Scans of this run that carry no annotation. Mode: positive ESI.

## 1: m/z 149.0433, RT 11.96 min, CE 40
84.9603 100
62.4570 6
102.9700 5
87.7522 4
60.6841 4

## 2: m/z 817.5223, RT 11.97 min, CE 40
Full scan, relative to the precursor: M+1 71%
817.5223 100
300.9783 45
329.8093 18
65.8854 16

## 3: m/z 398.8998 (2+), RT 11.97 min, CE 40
478.3290 100
319.1944 94
337.2047 68
86.0969 50
339.2196 26
163.0154 19
479.3323 17
56.9655 17
320.1971 16
321.2097 16
125.0000 16
313.2051 14
338.2027 11
351.2196 9
84.9603 8
184.0738 8
71.0736 7
232.9284 7
366.2313 7
419.2572 6
214.6649 6
57.0706 5
181.0265 5
502.3293 4
331.2156 4
352.8569 4
71.9524 4
250.9389 3

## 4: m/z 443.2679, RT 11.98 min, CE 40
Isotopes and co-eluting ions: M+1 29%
341.2361 100
443.2675 26
214.2345 26
323.2261 25
56.9656 23
232.9288 20
84.9602 20
359.2504 19
397.2629 15
158.9286 15
250.9393 13
214.1955 13
280.8394 11
214.9182 11
300.9580 9
186.9232 7
400.8466 7
298.8507 7
342.2391 7
382.8335 7
176.9380 7
214.1648 6
214.2733 5
233.7489 4
56.9629 4

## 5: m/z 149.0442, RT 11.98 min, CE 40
84.9603 100
102.9708 6
62.3917 5
63.5394 4
78.5162 4
72.5266 4
85.2486 4
136.1918 4
65.5503 4
84.1267 4

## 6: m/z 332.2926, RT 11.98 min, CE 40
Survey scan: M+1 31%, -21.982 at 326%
332.2927 100
84.9603 26
158.9284 20
322.8674 17
232.9290 16
273.0285 9
300.9482 8
204.9334 8
300.9815 8
174.9003 7
318.9157 7
250.9387 6
294.8719 5
186.9228 4
216.8421 4
57.0706 4
214.9173 4
63.9549 3

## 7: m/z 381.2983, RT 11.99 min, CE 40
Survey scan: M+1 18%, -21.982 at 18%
381.2989 100
236.9205 30
84.9602 30
232.9285 28
158.9279 20
162.9209 17
250.9390 16
254.9316 14
354.2076 13
366.8757 10
220.0358 9
204.9346 9
208.9264 7
190.9166 7
186.9240 7
214.9186 6
220.0121 6
88.9532 6
180.9315 5
214.8851 5
218.9112 5
176.9393 5
174.9004 4
320.8319 4
214.8363 4
56.9656 4
218.9510 4
282.8795 3

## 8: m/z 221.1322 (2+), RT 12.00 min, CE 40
221.1284 100
58.0659 24
206.9290 3
90.9772 3
160.9235 2
188.9187 2
84.9603 2
132.9286 1
160.0757 1
148.0760 1
224.9395 1
74.0607 1
178.9335 1
192.9108 1
59.0692 1
174.9007 1
218.0791 1
138.0911 1
96.0811 1

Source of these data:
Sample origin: Triticum aestivum
MS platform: Thermo Q Exactive HF-X Orbitrap
This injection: strain: Zhengmai 7698; extract: 80% methanol; material: grain; method: positive polarity, C18; sample source: wheat grains; cultivar: ZM7698
Title: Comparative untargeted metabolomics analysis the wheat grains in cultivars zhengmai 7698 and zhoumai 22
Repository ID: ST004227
